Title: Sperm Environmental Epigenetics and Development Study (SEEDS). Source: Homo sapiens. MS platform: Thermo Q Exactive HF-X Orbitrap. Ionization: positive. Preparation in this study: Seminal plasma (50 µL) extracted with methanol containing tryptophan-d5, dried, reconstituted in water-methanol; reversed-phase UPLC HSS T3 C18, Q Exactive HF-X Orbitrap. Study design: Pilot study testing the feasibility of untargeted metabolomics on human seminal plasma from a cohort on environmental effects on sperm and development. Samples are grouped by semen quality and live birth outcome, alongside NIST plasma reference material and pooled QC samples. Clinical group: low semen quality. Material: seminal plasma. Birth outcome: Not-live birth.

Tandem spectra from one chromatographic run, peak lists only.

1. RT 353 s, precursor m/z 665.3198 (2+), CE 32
strong (>30%): 110.0714 129.1024 656.3148 656.8186 665.3239
medium (5-30%): 102.0551 133.0608 185.1662 230.1033 248.1133 276.1527 442.2740 490.2151 582.7870 640.3267 640.5784 640.8318 647.3063 651.3223 651.5795 756.7122 757.3802

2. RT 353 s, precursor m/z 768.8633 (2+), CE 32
strong (>30%): 110.0715 209.1398 768.8635
medium (5-30%): 129.1021 164.1187 237.1359 302.7886 352.1598 590.3457 704.7968 759.8643 760.3674 842.4091 957.4733 1300.5947
weak (<5%): 126.0577 131.4061 157.5566 253.0942 428.1944 755.9783

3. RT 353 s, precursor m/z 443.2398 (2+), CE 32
strong (>30%): 70.0653 84.0443 84.0808 88.0394 110.0715 129.1024 431.8731 434.2397 490.2158
medium (5-30%): 102.0553 133.0609 134.0451 195.0876 297.1867 367.7153 420.2026 425.2265 425.8711 426.2031 434.7330 437.8771 525.7661

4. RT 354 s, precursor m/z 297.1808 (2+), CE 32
strong (>30%): 299.0617
medium (5-30%): 84.0810 265.0199 281.0510 283.0301 288.1748 300.0615
weak (<5%): 288.6755

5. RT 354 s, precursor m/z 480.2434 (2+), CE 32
strong (>30%): 72.0809 186.1239 214.1187 532.2735 746.3685
medium (5-30%): 70.0653 88.0394 110.0713 127.0866 141.1019 169.0973 187.1024 239.1507 416.1745 533.2786 647.2993 747.3696
weak (<5%): 84.0810 259.0919 313.1875 403.2339 433.2048

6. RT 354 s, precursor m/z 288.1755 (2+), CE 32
strong (>30%): 52.1727 54.2213 62.3136 70.0653 84.0810 86.0967 99.0442 110.0720 116.0716 175.1194 207.2961 229.1517 256.1503 265.1518 271.1745 272.1826 289.9951

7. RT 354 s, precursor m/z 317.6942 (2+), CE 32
strong (>30%): 84.0809 110.0715 284.1710 299.6840 308.6888 317.6941
medium (5-30%): 129.1024 130.0863 147.1127 156.0768 157.1021 185.0964 201.1272 266.1620 290.6796 297.1870 300.1832 309.1894 315.1959 333.2037 424.2576 442.2669

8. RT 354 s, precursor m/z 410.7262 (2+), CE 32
strong (>30%): 86.0965 410.7263
medium (5-30%): 84.0444 84.0808 87.1001 102.0552 110.0714 129.1020 130.0502 136.0762 167.0927 178.0621 183.1140 195.0871 228.1348 229.1373 276.1561 297.1243 315.1946 393.1992 401.7196 470.2364

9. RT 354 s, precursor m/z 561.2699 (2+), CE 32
strong (>30%): 84.0809 86.0966 110.0717 129.1024 274.1201 519.2507 532.2728 746.3678
medium (5-30%): 84.0446 195.0795 231.0982 239.1514 294.1437 322.1358 513.2462 519.7465 533.2728 534.2461 556.2818 647.2933 714.0195 747.3713

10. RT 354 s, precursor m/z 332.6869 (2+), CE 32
strong (>30%): 120.0811
medium (5-30%): 70.0653 72.0807 84.0438 84.0811 86.0963 102.0559 110.0722 121.0844 129.0676 129.1022 130.0863 147.1128 165.1026 258.1433 276.1425 301.0865 315.1927 319.0979 389.2407 500.2709
weak (<5%): 323.6951

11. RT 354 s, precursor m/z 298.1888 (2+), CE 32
strong (>30%): 289.1831 300.0624
medium (5-30%): 84.0808 165.1156 213.6243 235.6732 244.6769 248.6616 257.6661 266.0199 271.6660 280.1768 280.6717 281.0493 282.0524 283.0386 284.0294 288.6770 289.6833 301.0591 399.3030 542.3221

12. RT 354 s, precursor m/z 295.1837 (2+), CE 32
strong (>30%): 84.0444 263.6675 272.6738 295.1836
medium (5-30%): 84.0809 101.0712 102.0551 110.0718 120.0806 130.0505 166.0886 199.1462 236.8759 240.6655 250.8909 254.6637 264.1677 277.6658 286.1802 286.6730 425.2790 443.2931

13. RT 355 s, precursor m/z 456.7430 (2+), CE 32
strong (>30%): 86.0965 110.0715 201.1236 456.7441
medium (5-30%): 84.0810 88.0396 129.1022 141.1018 156.1018 183.1130 202.1264 229.1188 248.1589 251.1497 266.1609 342.6883 385.2214 399.2274 437.2110 565.3085 684.3672
weak (<5%): 438.2410

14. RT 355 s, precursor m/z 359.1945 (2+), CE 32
strong (>30%): 55.9912 72.0814 74.0605 84.0449 84.0813 86.0967 102.0544 110.0715 120.0660 129.1032 130.0504 156.0776 332.6793 341.6783 350.1892
medium (5-30%): 85.6408 100.6560

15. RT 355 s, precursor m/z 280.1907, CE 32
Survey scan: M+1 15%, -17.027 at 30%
strong (>30%): 280.1938
medium (5-30%): 84.0809 149.0600 221.0169
weak (<5%): 110.0717 166.0846 216.1714 248.8951

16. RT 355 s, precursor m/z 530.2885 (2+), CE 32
strong (>30%): 84.0445 84.0808 86.0965 102.0552 110.0715 120.0813 129.1024 140.0708 261.1560 360.2245 521.2817 521.7831
medium (5-30%): 101.0710 147.1135 184.1073 185.0921 212.1039 226.1189 244.1291 459.2943 471.1680 530.2855

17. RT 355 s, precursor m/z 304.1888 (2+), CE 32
strong (>30%): 85.0285 144.0807 159.0922 287.1386
medium (5-30%): 84.0443 84.0811 86.0967 110.0715 112.1122 129.1387 130.0663 132.0810 170.0602 201.1250 203.2236 227.1284 263.6664 280.6782 286.1777 295.1831 295.6841 369.2082

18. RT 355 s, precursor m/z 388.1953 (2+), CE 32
strong (>30%): 70.0650 84.0447 84.0809 86.0964 102.0550 129.1025 133.0608 203.1038 231.0984
medium (5-30%): 72.0810 87.0554 88.0393 95.0602 110.0715 132.1022 187.0716 204.0997 259.0919 302.8091 360.1430 473.2223 531.2991

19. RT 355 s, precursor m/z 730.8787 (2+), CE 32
strong (>30%): 730.8830
medium (5-30%): 120.0810 129.1024 604.8250 678.3586
weak (<5%): 185.0914 197.1030 214.1247 222.1239 240.1332 253.1195 590.8290 605.3203 664.3599 678.8548 721.8748 722.3688 782.4315 867.5247 892.4548 895.5123 1208.6497

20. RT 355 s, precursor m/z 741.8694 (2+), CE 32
strong (>30%): 741.8732
weak (<5%): 120.0807 129.1023 185.4474 588.2307 601.8190 615.8159 616.3132 624.8207 675.3485 675.8541 689.3489 689.8380 698.3560 698.8499 710.8779 711.3624 726.8660 732.8687 733.3581 733.8382 872.4653

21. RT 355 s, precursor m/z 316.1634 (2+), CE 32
strong (>30%): 120.0809
medium (5-30%): 110.0714 121.0843 156.0770 173.1288 207.1134 249.0983 267.1085 484.2523
weak (<5%): 86.0965 101.0706 162.0914 221.1041 248.1145 266.1261 284.1335 397.2203

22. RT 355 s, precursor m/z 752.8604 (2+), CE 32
strong (>30%): 752.8611
medium (5-30%): 110.0714 737.8611 743.8551 744.3454
weak (<5%): 129.1020 237.1261 700.8397 709.3527 721.8594 722.8535 723.3493 728.8576 729.3393 731.8419 734.8373 735.3280 738.3325 742.8638 743.3637 744.8299 850.3821

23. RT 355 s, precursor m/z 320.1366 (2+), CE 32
strong (>30%): 86.0965 298.1235 320.1367
medium (5-30%): 84.0444 84.0808 232.5764 242.6073 252.1013 254.5903 260.1981 289.1181 289.6132 290.0446 298.6245 308.0553 311.1310 311.6298 336.0481 354.0602 482.1566
weak (<5%): 132.1017 296.0922

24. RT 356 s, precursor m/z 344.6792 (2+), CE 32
strong (>30%): 84.0445 84.0810 86.0965 129.1024 154.0510 201.1235 240.1358
medium (5-30%): 88.0394 108.0445 132.1018 136.0397 171.0765 202.1272 209.0923 219.0773 229.1179 237.0890 285.0895 304.1592 318.1549 371.2293 389.2408

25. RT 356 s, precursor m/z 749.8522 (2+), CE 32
strong (>30%): 749.8569
medium (5-30%): 129.1024 725.8492 726.3378 734.8514 735.3431 740.8545 741.3435
weak (<5%): 120.0804 701.8356 704.8409 705.3329 710.8391 711.3306 716.8387 717.3326 719.8386 720.3369 726.8174 732.3355 735.8265 741.8298

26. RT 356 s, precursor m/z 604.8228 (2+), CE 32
strong (>30%): 129.1024 604.8238
medium (5-30%): 84.0809 102.0550 130.1059 240.1346 590.8268 591.3262 595.8195
weak (<5%): 131.1075 157.0972 185.0921 197.1034 214.1263 222.1239 241.1374 434.2599 540.3010 548.2823 581.8255 596.3182 640.3453

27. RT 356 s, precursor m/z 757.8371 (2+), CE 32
strong (>30%): 748.8338 757.8402
medium (5-30%): 129.1024 240.1352 371.2037 372.1907 699.3057 702.3262 705.3049 711.3340 718.8124 724.8325 727.3304 733.3348 733.8264 734.3141 739.8290 742.3401 742.8252 743.3157 748.3499 749.3228

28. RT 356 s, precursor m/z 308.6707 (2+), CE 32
strong (>30%): 84.0445 101.0711 102.0551 130.0500 211.1052 282.1468 290.6601 291.1590 299.6655 424.2589 434.2435
medium (5-30%): 110.0714 138.0525 147.0765 212.1064 226.1017 282.6483 300.1685 406.2507 425.2644 435.2496 452.2547

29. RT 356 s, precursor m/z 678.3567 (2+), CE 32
strong (>30%): 678.3582
medium (5-30%): 120.0809 129.1023 604.8240 664.3599 664.8626 669.3521
weak (<5%): 110.0721 157.0974 185.0926 214.1279 222.1233 240.1346 314.1349 590.8305 591.3176 595.8199 605.3154 655.8538 669.8494 1116.5865 1208.6644

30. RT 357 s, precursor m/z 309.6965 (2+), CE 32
strong (>30%): 84.0445 101.0712 110.0714 130.0501 147.0770 282.6483 291.1618 300.1672 300.6740 309.6943 425.2631 435.2444
medium (5-30%): 85.0480 102.0550 131.0530 212.1092 286.6772 291.6591 301.1761 407.2539 424.2630 453.2610

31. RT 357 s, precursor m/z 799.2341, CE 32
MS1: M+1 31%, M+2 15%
strong (>30%): 799.2354
medium (5-30%): 110.0710 129.1024
weak (<5%): 70.0649 84.0809 174.0045 247.0077 771.3942

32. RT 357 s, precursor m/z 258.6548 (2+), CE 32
strong (>30%): 84.0444 84.0808 86.0965 129.1023 240.1342
medium (5-30%): 56.0497 58.0655 74.0601 100.0763 132.1017 155.0814 185.0917 213.0865 222.1235 229.1183 236.6411 257.1110 258.6546 260.1981 359.1910 371.2290 389.2383

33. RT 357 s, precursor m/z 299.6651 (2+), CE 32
strong (>30%): 84.0444 101.0710 102.0551 130.0499 282.1475 290.6607 299.6661 424.2588 434.2445
medium (5-30%): 110.0716 147.0763 281.0515 282.0546 282.6484 283.0392 291.1601 406.2505 407.2517 425.2613 435.2483 452.2555 453.2609

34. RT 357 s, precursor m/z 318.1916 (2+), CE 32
strong (>30%): 300.6747 309.1863 309.6880 318.1921
medium (5-30%): 70.0653 84.0443 101.0708 110.0709 126.0553 277.6706 278.1705 286.6756 287.1751 291.6675 300.1810 301.1736
weak (<5%): 69.0700 84.0810 112.0876 130.0505 236.1538 253.1434

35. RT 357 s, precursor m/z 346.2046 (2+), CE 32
strong (>30%): 84.0808 328.6867
medium (5-30%): 60.0811 85.0285 86.0965 110.0714 125.0963 145.0492 149.0959 156.0769 167.1095 199.1799 213.0965 227.1745 315.1949 319.6805 329.1866 337.1996 337.6945 341.1909 527.2875 545.2964

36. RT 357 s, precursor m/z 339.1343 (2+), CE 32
strong (>30%): 84.0444 278.1060 292.1044 301.1084 314.1143
medium (5-30%): 84.0810 86.0969 141.0653 169.0968 269.1006 269.5993 277.6090 278.6039 291.1124 291.6096 300.1181 300.6138 301.6100 317.0982 320.0705 323.1208 387.1502

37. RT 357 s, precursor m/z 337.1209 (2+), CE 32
strong (>30%): 277.1001 320.6383
medium (5-30%): 84.0447 84.0808 86.0964 197.0764 233.0690 241.5816 277.6015 298.6248 299.1262 311.6339 321.1383
weak (<5%): 126.0557 184.0694 218.5768 232.5748 242.0827 268.5884 289.6187 298.1194 482.1575

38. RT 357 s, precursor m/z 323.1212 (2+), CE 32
strong (>30%): 84.0445 84.0809 86.0966 136.0759 278.1058 392.7188
medium (5-30%): 91.0540 110.0715 119.0493 169.0605 218.8687 259.1228 268.1266 269.0971 278.6075 291.1212 292.1044 300.6182 301.1107 314.1154 317.1720 393.2150

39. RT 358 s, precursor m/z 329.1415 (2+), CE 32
strong (>30%): 84.0446 84.0807 86.0964 298.1189 306.6116 311.1135 312.0630 320.1337
medium (5-30%): 87.0994 132.1021 167.0827 169.0620 169.0978 259.1208 268.1267 282.1230 291.1306 297.6054 307.1117 311.6161 313.0660 320.6356

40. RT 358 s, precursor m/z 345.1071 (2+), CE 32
strong (>30%): 84.0442 84.0805 90.0549 110.0708 285.0860 285.5853 481.1049
medium (5-30%): 50.4055 86.0962 90.0910 120.0811 126.0552 129.1024 156.0770 171.0787 201.1243 226.5621 240.5634 306.6089 338.0767 480.1083

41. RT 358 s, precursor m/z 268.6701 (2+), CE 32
strong (>30%): 250.6595 259.6647
medium (5-30%): 84.0810 146.5882 194.6151 201.6233 215.6212 241.6523 251.1612 260.1668
weak (<5%): 55.0547 69.0700 170.1069 192.6183 202.1235 216.1302 227.6568

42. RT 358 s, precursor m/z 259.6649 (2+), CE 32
strong (>30%): 250.6595 259.6648
medium (5-30%): 55.0547 84.0809 146.5883 194.6154 201.6228 215.6210 227.6573 241.6541 251.1613
weak (<5%): 69.0703 124.0745 159.5938 164.1080 184.1066 192.6175 202.1236 206.6157 216.1336 242.1521 446.2631

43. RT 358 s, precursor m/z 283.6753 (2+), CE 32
strong (>30%): 265.6649 274.6703
medium (5-30%): 84.0809 266.1671 275.1718 283.6765 401.2434
weak (<5%): 67.0544 218.6261 402.2320 420.2420 531.3090

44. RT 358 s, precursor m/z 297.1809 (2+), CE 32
strong (>30%): 299.0616
medium (5-30%): 133.0608 247.6540 256.6582 265.0193 281.0511 283.0303 300.0622
weak (<5%): 84.0809 88.0395 226.6491 243.6705 248.1565 266.9926 415.2954 433.3062

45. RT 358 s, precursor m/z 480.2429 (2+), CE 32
strong (>30%): 72.0808 186.1239 214.1188 532.2733 746.3718
medium (5-30%): 70.0653 84.0443 84.0809 87.0549 88.0392 110.0713 127.0865 129.1025 141.1023 169.0975 187.1084 215.1037 239.1498 462.2630 533.2809 647.3002 747.3693

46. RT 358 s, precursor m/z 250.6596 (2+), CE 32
strong (>30%): 250.6598
medium (5-30%): 84.0809 190.1418 194.6156 201.6231 206.9803 215.6201 218.6506 227.6560 236.9921 241.6543
weak (<5%): 55.0544 69.0697 76.0394 81.0695 146.5885 159.5951 170.1064 188.9697 202.1231 218.9803 242.1531

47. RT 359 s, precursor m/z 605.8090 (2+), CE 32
strong (>30%): 86.0965 110.0715 136.0757 199.1806 605.8114
medium (5-30%): 84.0444 84.0808 129.1024 209.1404 227.1755 237.1268 402.1786 460.2814 545.2914 597.2979 643.2975 643.6262 731.3353 731.6683 731.9994 769.0284 769.3633

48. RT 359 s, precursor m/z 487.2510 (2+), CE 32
strong (>30%): 72.0805 106.0505 120.0811 129.1028 187.1082 215.1033 604.8194 661.3094 760.3834
medium (5-30%): 75.5803 84.0440 84.0808 93.3964 102.0556 115.0863 154.1344 186.1249 229.1213 678.3438

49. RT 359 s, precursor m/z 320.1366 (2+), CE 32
strong (>30%): 86.0965 298.1234 320.1334
medium (5-30%): 70.0649 78.5316 84.0449 84.0809 97.2038 110.9464 130.6767 232.5775 290.0455 298.6236 302.7867 482.1746 484.9607

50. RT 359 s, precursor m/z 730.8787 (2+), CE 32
strong (>30%): 730.8792
medium (5-30%): 110.0716 120.0814 129.1021 678.3517 721.3585 721.8577 722.3439 864.7418 865.0817 865.4221
weak (<5%): 101.0712 147.0768 197.1304 215.1404 240.1379 604.8287 664.3612 712.8477 713.3396 892.4569 902.7715

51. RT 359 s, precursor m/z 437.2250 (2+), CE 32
strong (>30%): 336.6748 393.2169 393.7184 415.2302
medium (5-30%): 70.0652 84.0445 102.0551 112.0870 175.1196 185.0923 213.0861 222.6560 230.6351 287.1776 337.1764 358.6867 415.7314 437.2242
weak (<5%): 86.0966 128.0706 351.6998 556.3197

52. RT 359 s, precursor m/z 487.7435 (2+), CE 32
strong (>30%): 187.1077 444.2858
medium (5-30%): 70.0651 72.0809 84.0444 84.0806 106.0500 110.0714 120.0812 127.0865 129.1018 186.1245 188.1175 201.1230 202.1340 215.1024 229.1190 532.2729 604.8247 661.3196 760.3878 761.3859

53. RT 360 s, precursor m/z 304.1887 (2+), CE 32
strong (>30%): 84.0445 130.0501 275.1298 415.2961
medium (5-30%): 84.0810 85.0288 86.0968 147.0768 199.1465 232.1508 254.6605 272.6732 275.4629 286.6704 332.2216 350.2337 355.6499 416.2924 433.3071 434.3078 460.3163 478.3271

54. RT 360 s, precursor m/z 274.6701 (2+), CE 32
strong (>30%): 84.0809 106.0500 265.6650 274.6704
medium (5-30%): 60.0449 67.0542 116.0338 121.0287 167.0339 179.0341 196.0608 197.0437 266.1673 332.2245 401.2480 415.2956 416.3014 420.2422
weak (<5%): 172.0614 214.0686 256.6576 402.2339

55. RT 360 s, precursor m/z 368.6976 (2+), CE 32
strong (>30%): 359.6921 360.1924 368.6977
medium (5-30%): 70.0653 84.0445 101.0707 102.0554 112.0871 130.0499 147.0768 175.1191 241.0823 303.6467 332.2192 350.2320 350.6867 351.1755 433.2991 590.3396
weak (<5%): 247.6223 342.1844 562.3174

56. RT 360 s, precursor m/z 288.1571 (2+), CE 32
strong (>30%): 270.1468 270.6484 279.1521
medium (5-30%): 60.0447 84.0811 88.0394 106.0501 110.0715 159.5829 205.0973 212.1070 214.1011 221.1100 235.1075 261.1416 279.6526 336.1688 406.2525 434.2446
weak (<5%): 214.6050 228.1178 424.2594

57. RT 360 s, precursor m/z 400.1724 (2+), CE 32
strong (>30%): 86.0965 110.0715
medium (5-30%): 69.0701 159.0917 253.0927 285.1339 686.2537
weak (<5%): 70.0653 87.0996 188.0724 225.0988 257.1424 349.1269 350.1069 367.1365 457.1820 482.1662 572.2087

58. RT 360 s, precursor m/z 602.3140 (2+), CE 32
strong (>30%): 110.0715 201.1235
medium (5-30%): 84.0443 84.0808 86.0964 88.0394 129.1033 136.0754 141.1027 156.1022 165.0530 182.0804 202.1249 229.1180 253.0924 596.9409 597.2772 674.8270 780.8426 789.3622 789.8586 790.3482

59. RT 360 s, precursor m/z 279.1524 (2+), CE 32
strong (>30%): 60.0447 106.0500 270.1469
medium (5-30%): 88.0393 110.0712 149.0238 159.5840 205.0967 212.1069 214.1011 221.1101 228.1172 235.1077 261.1418 270.6483 279.1527 294.1604 336.1698 406.2494 424.2598 434.2437 452.2534

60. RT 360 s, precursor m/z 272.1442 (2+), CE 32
strong (>30%): 84.0445 110.0715 229.1092 254.1307 258.9017 263.1385 272.1477 415.2918 460.3151
medium (5-30%): 84.0816 85.0286 156.0768 167.0902 202.9125 203.8835 206.1057 215.1110 231.1322 232.1516 240.1358 254.6385 263.6429

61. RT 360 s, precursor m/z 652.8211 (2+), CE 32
strong (>30%): 110.0716 126.0557 129.1024 147.0762 201.1239 274.0917
medium (5-30%): 101.0710 121.0286 130.0499 138.0542 144.0654 156.0767 167.0351 185.1637 186.0769 197.0452 197.1288 204.0867 229.1167 243.1355 292.1023 460.2773

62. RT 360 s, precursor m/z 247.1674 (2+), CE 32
strong (>30%): 132.1026 199.1468 201.1221 208.1505 238.1608
medium (5-30%): 70.0652 84.0808 86.0965 88.0390 114.0543 132.0535 141.1032 143.1019 150.1091 166.0866 199.6497 208.6530 212.0930 218.9528 219.1224 232.9285 233.0150

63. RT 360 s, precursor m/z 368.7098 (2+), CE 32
strong (>30%): 130.0499 359.6925 360.1934
medium (5-30%): 70.0652 84.0446 101.0708 102.0549 112.0872 147.0767 175.1190 241.0826 247.6251 290.1470 303.6472 332.2214 342.1928 350.2299 350.6908 351.1845 433.3076 562.3248 590.3390
